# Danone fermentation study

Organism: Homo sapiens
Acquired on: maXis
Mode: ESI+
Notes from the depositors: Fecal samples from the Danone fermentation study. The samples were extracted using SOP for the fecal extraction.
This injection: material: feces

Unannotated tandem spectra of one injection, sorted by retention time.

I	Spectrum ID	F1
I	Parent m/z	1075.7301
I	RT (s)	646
m/z | Int.
:--- | :---
87.0443 | 13
241.1046 | 4
261.1626 | 5
371.2475 | 5
448.4135 | 4
470.3165 | 4
503.3210 | 4
679.4602 | 6
737.5098 | 5
795.5524 | 6
853.5875 | 6
969.6616 | 4
1052.7333 | 8
1053.2263 | 11
1053.7234 | 6
1054.2109 | 5
1073.0415 | 4
1073.2509 | 26
1073.6674 | 5
1073.7566 | 26
1074.2062 | 5
1075.7286 | 100
$$$$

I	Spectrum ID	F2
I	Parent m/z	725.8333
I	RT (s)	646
m/z | Int.
:--- | :---
81.0306 | 2
87.0458 | 6
117.0915 | 4
157.1189 | 2
233.1729 | 3
267.1786 | 2
305.8719 | 4
325.2184 | 2
363.9077 | 2
380.2523 | 3
409.2710 | 2
447.2961 | 2
685.4337 | 7
686.4360 | 5
706.1546 | 3
718.1768 | 2
718.5056 | 2
723.1648 | 6
723.4951 | 8
723.8445 | 14
724.1768 | 18
725.8320 | 100
$$$$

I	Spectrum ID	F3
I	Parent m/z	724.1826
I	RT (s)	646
m/z | Int.
:--- | :---
81.0324 | 22
87.0433 | 57
117.0900 | 38
157.1044 | 21
157.1192 | 27
175.1336 | 20
203.1297 | 20
233.1765 | 28
273.1873 | 20
305.8741 | 24
363.9122 | 17
380.2423 | 21
445.2768 | 19
467.3039 | 30
554.8719 | 18
621.4155 | 23
679.4605 | 17
685.4361 | 52
686.4394 | 35
721.4960 | 17
722.5204 | 17
724.1779 | 100
$$$$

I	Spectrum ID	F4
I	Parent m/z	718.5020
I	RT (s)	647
m/z | Int.
:--- | :---
81.0307 | 25
87.0422 | 59
117.0913 | 29
175.1323 | 22
273.1750 | 20
305.8692 | 27
337.1031 | 28
380.2419 | 32
389.2502 | 22
409.2682 | 39
438.2898 | 42
447.2881 | 25
496.3340 | 61
545.3683 | 20
553.3762 | 22
563.3784 | 34
679.4535 | 22
714.8129 | 21
715.4758 | 47
715.8103 | 100
716.1556 | 53
716.4942 | 39
$$$$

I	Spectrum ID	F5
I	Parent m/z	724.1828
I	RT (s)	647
m/z | Int.
:--- | :---
87.0429 | 25
117.0905 | 42
175.1339 | 21
215.1422 | 22
233.1733 | 24
305.8689 | 18
325.2190 | 23
331.2203 | 24
363.9247 | 18
389.2563 | 18
447.2950 | 35
467.8185 | 20
496.3321 | 20
505.3377 | 28
621.4202 | 23
679.4556 | 24
685.4380 | 100
686.4429 | 22
718.5086 | 22
721.4992 | 18
722.1964 | 25
724.1800 | 64
$$$$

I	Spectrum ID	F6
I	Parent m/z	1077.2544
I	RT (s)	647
m/z | Int.
:--- | :---
87.0425 | 4
99.0809 | 3
203.1254 | 4
226.1243 | 3
313.1946 | 3
331.1992 | 3
447.2948 | 4
621.4250 | 4
679.4425 | 3
738.5245 | 3
912.6277 | 3
1052.7167 | 4
1053.7286 | 4
1073.2472 | 5
1073.7629 | 5
1074.2694 | 13
1074.7344 | 10
1074.7789 | 14
1074.9215 | 3
1075.2769 | 8
1075.7275 | 57
1077.2471 | 100
$$$$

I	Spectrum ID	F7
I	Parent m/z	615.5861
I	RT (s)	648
m/z | Int.
:--- | :---
87.0428 | 4
90.0633 | 2
120.9848 | 2
145.0874 | 2
172.9777 | 3
272.2367 | 2
306.2730 | 2
307.3120 | 2
337.1019 | 3
365.1089 | 2
473.0881 | 2
485.3102 | 3
573.3734 | 5
597.6206 | 2
610.5547 | 2
611.8995 | 6
612.4062 | 5
612.4534 | 3
612.9138 | 4
613.4092 | 3
613.5566 | 2
615.5815 | 100
$$$$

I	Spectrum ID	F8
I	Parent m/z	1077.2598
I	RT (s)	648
m/z | Int.
:--- | :---
81.0354 | 3
87.0441 | 3
117.0906 | 4
196.2359 | 2
313.2002 | 3
505.3365 | 3
725.5397 | 2
737.5039 | 3
795.5389 | 4
853.5963 | 2
911.6489 | 2
952.6340 | 3
1073.2516 | 4
1073.7529 | 9
1074.2703 | 9
1074.6970 | 3
1074.7825 | 18
1074.8842 | 2
1075.0660 | 3
1075.2800 | 10
1075.7334 | 40
1077.2592 | 100
$$$$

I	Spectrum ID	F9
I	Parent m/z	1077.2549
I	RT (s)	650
m/z | Int.
:--- | :---
226.9515 | 3
355.2470 | 1
429.2792 | 2
563.3682 | 2
679.4695 | 2
737.5146 | 2
853.5544 | 2
911.6063 | 2
969.6979 | 1
1029.7067 | 1
1073.2566 | 4
1073.6826 | 2
1073.7548 | 3
1074.0265 | 1
1074.2783 | 8
1074.7792 | 5
1075.1708 | 1
1075.2869 | 9
1075.4362 | 2
1075.5890 | 1
1075.7397 | 17
1077.2538 | 100
$$$$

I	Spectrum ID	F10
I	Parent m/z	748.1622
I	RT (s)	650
m/z | Int.
:--- | :---
158.9678 | 11
271.8395 | 7
337.1010 | 16
365.1400 | 15
380.7832 | 6
706.8250 | 6
722.1692 | 6
725.5014 | 56
725.7732 | 10
725.8345 | 80
726.1653 | 100
726.5010 | 21
726.8258 | 20
727.1183 | 9
744.1857 | 17
744.4902 | 28
744.7467 | 8
744.8528 | 35
745.1763 | 17
745.5114 | 10
745.8297 | 8
746.4664 | 6
$$$$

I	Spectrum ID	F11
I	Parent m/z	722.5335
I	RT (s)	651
m/z | Int.
:--- | :---
87.0443 | 60
99.0807 | 69
117.0908 | 97
175.1316 | 76
244.1634 | 55
267.1733 | 65
305.8760 | 59
306.2056 | 68
325.2186 | 82
331.2122 | 58
363.9104 | 90
380.2516 | 55
389.2554 | 67
438.2895 | 90
467.3102 | 74
505.3337 | 60
525.3491 | 92
563.3763 | 87
612.4113 | 58
621.4173 | 68
679.4556 | 100
685.4375 | 73
$$$$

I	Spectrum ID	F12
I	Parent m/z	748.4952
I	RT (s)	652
m/z | Int.
:--- | :---
117.0876 | 6
233.1740 | 6
337.1042 | 7
409.2518 | 7
546.0287 | 6
615.5754 | 12
725.1532 | 7
725.4964 | 100
725.7707 | 9
725.8295 | 97
726.0853 | 8
726.1713 | 47
726.5079 | 24
726.8379 | 34
744.4965 | 25
744.8322 | 37
745.1693 | 45
745.4979 | 11
745.8385 | 9
746.1960 | 9
746.5436 | 7
748.4899 | 22
$$$$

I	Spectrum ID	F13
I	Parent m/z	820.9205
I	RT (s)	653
m/z | Int.
:--- | :---
99.0795 | 25
117.0914 | 21
186.1276 | 22
365.1420 | 18
409.2698 | 17
438.2875 | 23
447.2890 | 25
467.3085 | 36
496.3324 | 18
496.8232 | 24
505.3338 | 22
525.3455 | 35
554.3698 | 35
554.8787 | 28
583.3936 | 29
612.4181 | 20
641.4476 | 18
795.5379 | 45
803.2414 | 21
818.5843 | 23
818.9416 | 31
820.9194 | 100
$$$$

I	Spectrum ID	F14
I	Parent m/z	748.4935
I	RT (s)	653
m/z | Int.
:--- | :---
365.1348 | 13
554.8640 | 6
615.5941 | 5
690.6572 | 5
709.0146 | 5
725.3124 | 5
725.3632 | 6
725.4973 | 100
725.8329 | 77
726.1690 | 76
726.4091 | 5
726.4984 | 31
726.8290 | 5
744.5001 | 20
744.8352 | 34
745.0792 | 7
745.1613 | 22
745.4412 | 5
745.5176 | 12
745.5770 | 9
745.8357 | 5
748.4969 | 7
$$$$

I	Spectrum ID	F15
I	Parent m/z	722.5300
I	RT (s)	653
m/z | Int.
:--- | :---
117.0905 | 100
175.1328 | 71
215.1490 | 38
286.8587 | 41
313.2012 | 45
325.2203 | 59
331.2109 | 49
371.2422 | 40
380.2420 | 42
389.2499 | 64
409.2690 | 77
409.7668 | 46
438.2881 | 58
447.2899 | 71
467.3120 | 59
496.3260 | 37
505.3366 | 49
525.3499 | 73
563.3798 | 45
621.4187 | 72
679.4612 | 67
685.4331 | 49
$$$$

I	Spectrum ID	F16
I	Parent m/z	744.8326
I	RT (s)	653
m/z | Int.
:--- | :---
81.0334 | 6
87.0412 | 7
200.1192 | 8
226.9550 | 6
233.1824 | 7
337.1090 | 7
365.1429 | 6
371.2367 | 6
725.1498 | 10
725.4989 | 74
725.7234 | 6
725.8340 | 85
726.1705 | 47
726.5102 | 11
726.8349 | 9
741.9686 | 6
742.5082 | 26
742.8495 | 44
742.9960 | 10
743.0792 | 6
743.1856 | 23
744.8331 | 100
$$$$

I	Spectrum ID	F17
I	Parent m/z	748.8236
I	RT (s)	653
m/z | Int.
:--- | :---
215.1502 | 6
337.1016 | 6
365.1344 | 6
389.7127 | 5
472.6569 | 6
545.3658 | 6
615.5826 | 10
705.4755 | 6
724.8205 | 6
725.4961 | 100
725.5688 | 6
725.7372 | 6
725.8321 | 79
726.1686 | 69
726.5005 | 44
726.8380 | 15
727.1627 | 10
744.4998 | 6
744.8372 | 18
745.1672 | 34
745.5331 | 10
745.8437 | 7
$$$$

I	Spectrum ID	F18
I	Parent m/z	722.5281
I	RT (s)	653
m/z | Int.
:--- | :---
81.0311 | 45
87.0433 | 42
99.0797 | 56
117.0907 | 48
175.1324 | 48
233.1778 | 36
286.8583 | 35
305.8720 | 41
344.8999 | 38
380.2487 | 41
389.2560 | 54
409.2654 | 44
438.2885 | 86
438.7849 | 38
447.2904 | 100
467.3109 | 44
496.3320 | 49
505.3345 | 61
563.3744 | 66
621.4177 | 63
679.4620 | 76
685.4358 | 46
$$$$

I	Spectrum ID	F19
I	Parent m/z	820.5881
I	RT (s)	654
m/z | Int.
:--- | :---
117.0924 | 35
157.1230 | 41
175.1306 | 35
313.1991 | 22
351.2258 | 29
389.2435 | 28
438.2905 | 32
467.3230 | 37
496.8237 | 38
505.3321 | 25
563.3741 | 37
612.9159 | 30
621.4076 | 25
679.4647 | 30
725.8287 | 21
726.1708 | 25
737.5012 | 28
802.8856 | 30
803.2271 | 26
815.2338 | 24
818.8850 | 21
820.5805 | 100
$$$$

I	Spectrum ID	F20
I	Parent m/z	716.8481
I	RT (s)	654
m/z | Int.
:--- | :---
81.0304 | 54
87.0434 | 44
99.0795 | 50
117.0887 | 71
175.1312 | 54
186.1262 | 59
215.1441 | 41
247.8308 | 64
273.1891 | 48
306.2089 | 44
389.2550 | 50
409.7720 | 50
438.2854 | 53
447.2968 | 72
467.3051 | 100
496.3316 | 48
505.3373 | 74
525.3494 | 39
554.8770 | 39
563.3738 | 65
679.4574 | 58
680.4630 | 39
$$$$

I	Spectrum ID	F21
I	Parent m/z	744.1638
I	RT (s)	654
m/z | Int.
:--- | :---
87.0439 | 22
117.0893 | 14
200.1234 | 15
254.3095 | 6
273.1904 | 9
287.1914 | 11
294.9528 | 9
316.1980 | 7
409.2682 | 7
467.3138 | 7
643.2846 | 6
725.4947 | 91
725.8317 | 96
726.1732 | 54
726.4859 | 24
728.8286 | 11
740.5123 | 6
740.8587 | 9
741.2003 | 6
741.4852 | 9
742.5112 | 34
744.1581 | 100
$$$$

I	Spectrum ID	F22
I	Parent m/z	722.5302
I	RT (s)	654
m/z | Int.
:--- | :---
87.0442 | 54
99.0799 | 45
117.0903 | 86
157.1200 | 53
175.1329 | 64
186.1238 | 58
267.1758 | 42
305.8734 | 48
325.2150 | 44
389.2502 | 81
409.2678 | 88
438.2845 | 100
438.7881 | 59
447.2894 | 97
467.3065 | 75
496.3282 | 98
525.3517 | 50
563.3768 | 85
564.3781 | 41
621.4213 | 88
679.4554 | 78
680.4646 | 44
$$$$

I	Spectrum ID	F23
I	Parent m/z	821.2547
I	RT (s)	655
m/z | Int.
:--- | :---
87.0434 | 38
186.1269 | 32
389.2537 | 36
409.2657 | 33
467.3069 | 53
554.8738 | 32
563.3663 | 37
583.3873 | 33
612.4179 | 33
615.5764 | 37
621.4202 | 35
679.4565 | 34
680.4316 | 31
726.1707 | 43
737.5100 | 40
795.5425 | 54
802.8912 | 37
818.5488 | 37
818.9211 | 34
819.2621 | 49
819.5977 | 61
821.2454 | 100
$$$$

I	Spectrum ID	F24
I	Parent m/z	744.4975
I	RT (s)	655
m/z | Int.
:--- | :---
81.0273 | 4
87.0428 | 14
200.1224 | 7
203.1260 | 5
229.1397 | 4
273.1874 | 4
276.8432 | 4
296.1968 | 4
337.1084 | 8
365.1370 | 6
701.4813 | 4
725.5008 | 63
725.8326 | 69
726.1680 | 31
726.4470 | 4
726.5057 | 15
726.8325 | 6
741.5378 | 5
742.5130 | 29
742.8484 | 27
742.9904 | 5
744.4969 | 100
$$$$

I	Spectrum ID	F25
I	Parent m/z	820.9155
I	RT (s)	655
m/z | Int.
:--- | :---
81.0307 | 20
99.0781 | 39
101.0964 | 20
117.0906 | 57
409.2675 | 22
447.2956 | 35
467.3074 | 21
468.3187 | 23
496.3380 | 23
505.3342 | 24
525.3506 | 33
554.3750 | 28
612.4102 | 39
612.9035 | 21
615.5873 | 21
641.9272 | 27
679.4752 | 30
719.4918 | 22
737.5041 | 24
795.5416 | 29
818.5788 | 39
820.9155 | 100
$$$$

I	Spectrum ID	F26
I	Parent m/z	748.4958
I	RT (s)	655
m/z | Int.
:--- | :---
337.1027 | 6
438.2737 | 5
615.5669 | 10
725.1467 | 5
725.5014 | 100
725.8309 | 94
726.1698 | 65
726.4338 | 8
726.5131 | 22
726.8371 | 23
727.5037 | 5
744.4966 | 48
744.8297 | 92
745.1654 | 66
745.2634 | 6
745.4318 | 5
745.5064 | 23
745.8364 | 11
746.1726 | 6
746.4273 | 5
746.5031 | 6
746.5566 | 7
$$$$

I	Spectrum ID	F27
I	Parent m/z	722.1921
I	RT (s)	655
m/z | Int.
:--- | :---
81.0308 | 38
87.0445 | 35
117.0911 | 100
233.1749 | 37
325.2205 | 42
389.2505 | 41
409.2691 | 68
438.2891 | 81
438.7896 | 41
447.2915 | 64
467.3065 | 78
467.8075 | 46
496.3333 | 58
505.3386 | 69
525.8506 | 31
554.3734 | 32
563.3806 | 54
583.3926 | 37
621.4183 | 55
679.4587 | 80
680.4643 | 45
718.5115 | 44
$$$$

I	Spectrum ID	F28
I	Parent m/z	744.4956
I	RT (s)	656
m/z | Int.
:--- | :---
87.0433 | 16
139.0740 | 6
200.1225 | 4
229.1450 | 5
287.1832 | 5
337.1010 | 8
359.2064 | 5
364.2205 | 4
604.4391 | 4
693.5368 | 4
725.4948 | 56
725.8289 | 75
726.1694 | 40
726.4951 | 10
727.1777 | 4
741.2032 | 7
741.5234 | 6
741.9210 | 6
741.9877 | 4
742.5060 | 20
742.8389 | 32
744.5024 | 100
$$$$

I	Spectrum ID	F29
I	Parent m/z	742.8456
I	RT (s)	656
m/z | Int.
:--- | :---
81.0308 | 14
87.0451 | 55
145.0845 | 14
203.1265 | 16
315.2010 | 12
337.0943 | 21
341.1921 | 14
445.2734 | 13
615.5794 | 13
649.4148 | 13
719.4850 | 13
720.1531 | 13
725.5001 | 100
725.8301 | 92
728.8316 | 13
739.0057 | 15
739.4980 | 18
739.7903 | 17
740.1494 | 23
740.8538 | 14
741.1959 | 33
742.8418 | 43
$$$$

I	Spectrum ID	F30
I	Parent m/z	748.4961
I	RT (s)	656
m/z | Int.
:--- | :---
87.0443 | 6
117.0879 | 5
331.2169 | 5
337.1067 | 5
371.2209 | 4
389.2375 | 3
611.3746 | 4
615.5688 | 4
725.4998 | 60
725.8326 | 100
726.1649 | 63
726.5032 | 23
726.8327 | 11
727.1767 | 8
744.4992 | 25
744.8306 | 61
745.1677 | 45
745.4171 | 5
745.5024 | 16
745.8415 | 11
746.1810 | 4
748.4998 | 6
$$$$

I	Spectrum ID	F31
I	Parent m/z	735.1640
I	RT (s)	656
m/z | Int.
:--- | :---
87.0421 | 14
226.9524 | 13
235.1696 | 14
337.1048 | 13
365.1325 | 16
422.2751 | 11
434.9579 | 12
447.3055 | 13
468.8082 | 14
545.3793 | 21
689.4390 | 20
731.1519 | 30
731.4432 | 12
731.4946 | 33
731.8310 | 15
732.5490 | 18
732.8604 | 12
732.9938 | 15
733.0322 | 15
733.1712 | 28
733.5056 | 45
735.1633 | 100
$$$$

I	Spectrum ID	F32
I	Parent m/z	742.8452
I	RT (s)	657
m/z | Int.
:--- | :---
87.0443 | 50
101.0923 | 13
175.1351 | 18
200.1188 | 12
203.1272 | 27
215.1437 | 12
229.1406 | 18
305.8804 | 20
337.0964 | 18
466.2947 | 12
679.4593 | 12
725.5004 | 100
725.8384 | 42
726.1608 | 44
726.5167 | 20
739.0092 | 13
739.2744 | 13
739.5084 | 14
739.5478 | 14
740.1497 | 17
741.1971 | 14
742.8450 | 94
$$$$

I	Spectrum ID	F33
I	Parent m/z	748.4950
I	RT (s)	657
m/z | Int.
:--- | :---
365.1301 | 7
452.2982 | 4
615.5784 | 6
724.9754 | 4
725.1328 | 5
725.4958 | 96
725.6824 | 4
725.8320 | 100
726.1668 | 86
726.4470 | 6
726.4982 | 34
726.8362 | 14
744.1584 | 6
744.4982 | 40
744.8333 | 83
745.1686 | 68
745.2596 | 5
745.4142 | 4
745.5107 | 31
745.8429 | 12
746.1386 | 8
746.4868 | 5
$$$$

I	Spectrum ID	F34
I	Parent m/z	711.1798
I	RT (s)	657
m/z | Int.
:--- | :---
90.9773 | 7
108.0861 | 9
115.0750 | 16
117.0903 | 26
159.1322 | 7
200.9515 | 7
215.1527 | 7
272.0693 | 6
317.8832 | 7
337.1035 | 14
342.2250 | 6
365.1337 | 100
366.1414 | 48
367.1472 | 19
380.7513 | 8
398.7961 | 7
437.2703 | 7
543.3766 | 8
554.3787 | 7
707.3706 | 8
707.4897 | 15
708.4826 | 20
$$$$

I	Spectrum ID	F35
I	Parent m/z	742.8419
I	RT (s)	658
m/z | Int.
:--- | :---
87.0429 | 74
117.0933 | 15
337.1101 | 18
365.1396 | 23
365.2095 | 14
371.2375 | 16
439.7888 | 15
679.4573 | 23
697.9787 | 13
707.4553 | 16
725.1691 | 13
725.4955 | 91
725.8293 | 31
726.1685 | 35
729.5019 | 17
739.0139 | 18
739.2643 | 30
740.3365 | 20
740.7297 | 19
741.1870 | 29
742.8403 | 100
$$$$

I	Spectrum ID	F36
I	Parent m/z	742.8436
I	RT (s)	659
m/z | Int.
:--- | :---
81.0313 | 16
87.0438 | 40
145.0894 | 11
175.1349 | 11
226.9505 | 14
257.1643 | 24
261.1702 | 12
331.2419 | 10
337.1035 | 12
354.2347 | 10
394.2442 | 9
429.2821 | 14
591.3689 | 15
679.4652 | 12
725.4999 | 66
725.8379 | 48
726.1727 | 23
729.1597 | 16
739.2669 | 14
740.1660 | 15
741.1911 | 24
742.8503 | 100
$$$$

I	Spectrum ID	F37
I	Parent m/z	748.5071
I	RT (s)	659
m/z | Int.
:--- | :---
115.0752 | 5
226.9497 | 4
256.1379 | 4
337.1061 | 4
430.9111 | 4
596.3990 | 4
725.4984 | 51
725.8339 | 100
725.9948 | 5
726.1667 | 48
726.5067 | 26
726.8392 | 14
729.0984 | 5
735.4799 | 4
744.5059 | 51
744.6284 | 4
744.8399 | 81
745.1733 | 71
745.5072 | 39
745.8429 | 10
746.4194 | 9
746.4993 | 10
$$$$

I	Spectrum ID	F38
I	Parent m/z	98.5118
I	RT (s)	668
m/z | Int.
:--- | :---
80.9724 | 4
86.0046 | 4
87.0041 | 100
88.0057 | 12
90.9505 | 7
96.0095 | 71
97.0105 | 17
$$$$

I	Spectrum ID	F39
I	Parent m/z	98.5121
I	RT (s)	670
m/z | Int.
:--- | :---
77.9990 | 6
79.0195 | 3
87.0040 | 79
88.0048 | 5
88.9544 | 3
90.9467 | 3
91.9848 | 2
96.0093 | 100
96.0333 | 4
96.9825 | 3
97.0087 | 10
$$$$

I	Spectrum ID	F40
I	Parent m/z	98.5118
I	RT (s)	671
m/z | Int.
:--- | :---
77.0034 | 5
78.0001 | 3
86.0061 | 3
87.0046 | 100
88.0062 | 2
88.0222 | 3
89.0013 | 3
90.9476 | 6
95.9806 | 2
96.0098 | 67
97.0091 | 24
$$$$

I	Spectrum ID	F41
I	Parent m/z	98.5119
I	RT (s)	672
m/z | Int.
:--- | :---
74.9372 | 2
77.9975 | 3
80.9758 | 3
86.0072 | 2
87.0043 | 100
88.0043 | 3
89.9602 | 4
90.9154 | 3
90.9485 | 6
90.9806 | 3
95.0121 | 7
96.0093 | 89
97.0107 | 15
$$$$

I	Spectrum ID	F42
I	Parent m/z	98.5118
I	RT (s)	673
m/z | Int.
:--- | :---
77.9952 | 8
86.9221 | 2
87.0039 | 87
87.0886 | 3
89.0063 | 5
90.9512 | 5
95.0125 | 2
96.0093 | 100
97.0104 | 13
$$$$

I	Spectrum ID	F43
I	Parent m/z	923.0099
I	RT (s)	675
m/z | Int.
:--- | :---
229.9222 | 6
245.9362 | 6
247.9342 | 22
299.9254 | 5
317.9402 | 4
319.9356 | 4
321.9286 | 10
341.9347 | 5
342.9191 | 4
431.9489 | 6
433.9416 | 6
453.9496 | 5
454.9409 | 5
543.9645 | 5
545.9584 | 6
565.9622 | 20
566.9622 | 6
657.9642 | 6
677.9794 | 27
789.9914 | 48
790.9906 | 7
923.0128 | 100
$$$$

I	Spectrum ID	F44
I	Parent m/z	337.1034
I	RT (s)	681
m/z | Int.
:--- | :---
98.9606 | 1
98.9859 | 3
206.9419 | 1
232.8700 | 2
242.2126 | 1
250.8791 | 2
270.8849 | 1
272.9070 | 1
275.8666 | 1
281.8883 | 1
295.8317 | 1
295.8760 | 1
296.8673 | 1
299.3731 | 1
311.0776 | 1
312.8347 | 5
314.8739 | 2
322.8391 | 1
326.3642 | 1
329.8451 | 1
330.8462 | 14
337.1042 | 100
$$$$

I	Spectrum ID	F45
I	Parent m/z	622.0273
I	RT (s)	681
m/z | Int.
:--- | :---
245.9349 | 13
267.9452 | 8
270.9229 | 11
274.9261 | 9
309.9615 | 12
382.7792 | 10
420.7903 | 15
424.7349 | 9
446.2484 | 8
470.0070 | 10
482.7322 | 9
522.7363 | 10
523.1019 | 9
526.0353 | 10
531.6960 | 8
540.0029 | 9
551.6762 | 8
569.4793 | 8
590.9272 | 8
598.4262 | 8
607.3067 | 8
622.0289 | 100
$$$$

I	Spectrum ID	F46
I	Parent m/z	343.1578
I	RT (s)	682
m/z | Int.
:--- | :---
87.0919 | 2
95.0530 | 3
105.0326 | 32
106.0345 | 2
163.0742 | 100
164.0787 | 15
195.0147 | 2
202.9111 | 2
278.8829 | 2
293.8709 | 2
295.8715 | 2
300.8806 | 2
307.3699 | 2
307.8475 | 2
318.8850 | 3
336.8522 | 2
340.8187 | 4
$$$$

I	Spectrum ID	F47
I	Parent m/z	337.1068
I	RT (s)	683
m/z | Int.
:--- | :---
98.9811 | 2
105.0343 | 1
149.0651 | 1
215.0273 | 1
216.8844 | 1
245.1098 | 1
252.0227 | 1
288.8773 | 1
288.9098 | 1
290.8690 | 1
293.8539 | 1
307.8763 | 1
311.8286 | 1
312.8337 | 2
314.1447 | 1
314.8632 | 1
319.8668 | 1
330.7939 | 1
330.8468 | 11
332.8512 | 1
334.8654 | 1
337.1048 | 100
$$$$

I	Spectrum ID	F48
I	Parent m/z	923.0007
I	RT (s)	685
m/z | Int.
:--- | :---
229.9209 | 3
245.9389 | 4
247.9321 | 15
248.9193 | 5
250.9090 | 4
299.9279 | 5
319.9334 | 10
321.9304 | 17
341.9363 | 7
433.9444 | 5
453.9488 | 10
454.9351 | 4
543.9601 | 3
545.9570 | 5
563.9686 | 5
565.9609 | 17
657.9595 | 5
677.9787 | 36
678.9760 | 6
789.9909 | 59
790.9883 | 14
923.0092 | 100
$$$$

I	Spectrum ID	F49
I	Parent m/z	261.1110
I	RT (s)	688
m/z | Int.
:--- | :---
95.0493 | 7
164.1148 | 9
167.1379 | 12
174.0982 | 6
183.1435 | 8
188.9223 | 8
190.9575 | 7
213.9690 | 8
220.9210 | 6
227.9082 | 11
228.9105 | 8
229.9099 | 5
238.9959 | 6
250.9249 | 11
257.9810 | 6
261.1082 | 100
$$$$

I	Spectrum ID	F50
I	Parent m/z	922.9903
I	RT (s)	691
m/z | Int.
:--- | :---
175.9868 | 11
229.9232 | 8
245.9367 | 18
247.9328 | 34
248.9181 | 14
250.9132 | 9
319.9347 | 10
321.9319 | 20
339.9417 | 14
411.9364 | 7
433.9424 | 13
453.9486 | 12
454.9388 | 7
543.9602 | 12
545.9637 | 11
563.9672 | 10
565.9656 | 28
657.9694 | 11
677.9766 | 65
678.9702 | 11
789.9880 | 100
790.9948 | 18
$$$$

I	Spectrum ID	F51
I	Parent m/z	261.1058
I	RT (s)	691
m/z | Int.
:--- | :---
105.0332 | 92
109.1022 | 58
112.1397 | 90
118.9185 | 92
133.1045 | 55
155.9718 | 82
158.9611 | 71
172.9507 | 53
179.9475 | 61
182.9344 | 100
190.9641 | 47
198.9310 | 58
213.9797 | 71
219.9398 | 63
225.1430 | 87
231.9184 | 53
240.8846 | 63
242.9948 | 66
243.1620 | 61
244.9540 | 95
247.2680 | 55
254.9467 | 71
$$$$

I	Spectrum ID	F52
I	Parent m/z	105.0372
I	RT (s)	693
m/z | Int.
:--- | :---
77.0384 | 23
95.0480 | 32
105.0335 | 100
$$$$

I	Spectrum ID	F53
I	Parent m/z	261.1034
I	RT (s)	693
m/z | Int.
:--- | :---
88.9679 | 72
136.9303 | 94
141.0887 | 69
160.9431 | 100
162.9427 | 86
164.9292 | 44
166.9866 | 78
180.0060 | 92
190.9625 | 72
191.0851 | 64
195.9308 | 81
208.9375 | 64
217.1015 | 58
219.8638 | 72
227.8669 | 53
235.8922 | 81
235.9446 | 86
253.8965 | 97
255.9121 | 72
256.9428 | 56
$$$$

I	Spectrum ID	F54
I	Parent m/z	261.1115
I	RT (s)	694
m/z | Int.
:--- | :---
105.0300 | 5
130.9986 | 6
131.9850 | 5
230.8703 | 5
237.9476 | 7
249.0503 | 9
259.0916 | 6
261.1147 | 100
$$$$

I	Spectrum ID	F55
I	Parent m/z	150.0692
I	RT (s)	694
m/z | Int.
:--- | :---
77.0379 | 10
105.0337 | 100
106.0371 | 8
123.0851 | 4
126.9714 | 8
$$$$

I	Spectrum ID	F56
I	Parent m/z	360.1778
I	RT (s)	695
m/z | Int.
:--- | :---
77.0394 | 3
95.0518 | 4
105.0325 | 19
134.8523 | 6
163.0746 | 100
164.0752 | 15
237.9629 | 3
249.8611 | 3
251.8742 | 3
252.9241 | 4
270.8773 | 4
294.8646 | 3
295.8660 | 4
296.8645 | 4
300.8753 | 3
314.8794 | 5
323.1830 | 3
325.3200 | 4
326.3828 | 3
339.1867 | 3
344.1438 | 3
354.8677 | 3
$$$$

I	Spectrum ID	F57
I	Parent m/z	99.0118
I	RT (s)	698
m/z | Int.
:--- | :---
78.0015 | 13
80.9732 | 8
86.9302 | 6
87.0033 | 57
87.0367 | 10
90.9491 | 9
96.0090 | 100
97.0106 | 10
99.0130 | 17
$$$$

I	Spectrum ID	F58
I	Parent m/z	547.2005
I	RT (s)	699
m/z | Int.
:--- | :---
105.0413 | 7
131.0094 | 5
133.9703 | 8
138.9742 | 4
200.0102 | 4
233.0412 | 3
233.0785 | 7
285.0143 | 4
337.1039 | 100
338.1118 | 13
339.1098 | 6
347.0138 | 3
373.1007 | 4
374.8001 | 4
441.8756 | 4
451.0469 | 6
453.9439 | 5
487.9315 | 4
490.7716 | 5
504.4184 | 4
517.1157 | 4
526.9928 | 13
$$$$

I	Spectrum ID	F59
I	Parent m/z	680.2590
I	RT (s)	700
m/z | Int.
:--- | :---
173.9943 | 4
262.8843 | 3
337.1039 | 48
337.9576 | 5
338.1167 | 6
365.0496 | 3
365.1345 | 100
365.2774 | 4
366.1403 | 26
403.8056 | 3
467.0225 | 3
488.9091 | 3
504.6613 | 3
507.7894 | 3
520.7798 | 3
545.2217 | 3
580.7052 | 3
597.0377 | 3
609.6789 | 4
620.9008 | 3
636.0318 | 3
659.7726 | 3
$$$$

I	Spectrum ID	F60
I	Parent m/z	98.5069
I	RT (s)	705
m/z | Int.
:--- | :---
86.0062 | 28
87.0042 | 100
88.0059 | 29
96.0086 | 85
$$$$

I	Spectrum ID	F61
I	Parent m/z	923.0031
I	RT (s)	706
m/z | Int.
:--- | :---
167.9391 | 4
229.9205 | 8
245.9361 | 6
247.9293 | 15
250.9117 | 5
299.9315 | 4
319.9347 | 8
321.9291 | 10
339.9403 | 6
431.9518 | 5
433.9410 | 9
453.9494 | 13
543.9650 | 9
545.9632 | 7
563.9675 | 4
565.9599 | 20
657.9731 | 4
677.9722 | 34
678.9789 | 7
789.9883 | 48
790.9971 | 6
923.0130 | 100
$$$$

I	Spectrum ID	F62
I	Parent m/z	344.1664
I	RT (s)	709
m/z | Int.
:--- | :---
105.0332 | 27
163.0742 | 100
164.0802 | 18
295.3457 | 2
326.8555 | 2
$$$$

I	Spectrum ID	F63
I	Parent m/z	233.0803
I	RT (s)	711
m/z | Int.
:--- | :---
95.0496 | 2
105.0331 | 10
156.0981 | 2
172.9570 | 1
178.9985 | 3
191.1035 | 2
193.9132 | 2
197.0096 | 2
201.9285 | 4
206.0336 | 2
209.0692 | 4
209.9431 | 1
210.9308 | 2
211.9159 | 1
211.9384 | 3
215.0225 | 1
215.9666 | 2
218.0659 | 4
229.9499 | 2
233.0779 | 100
$$$$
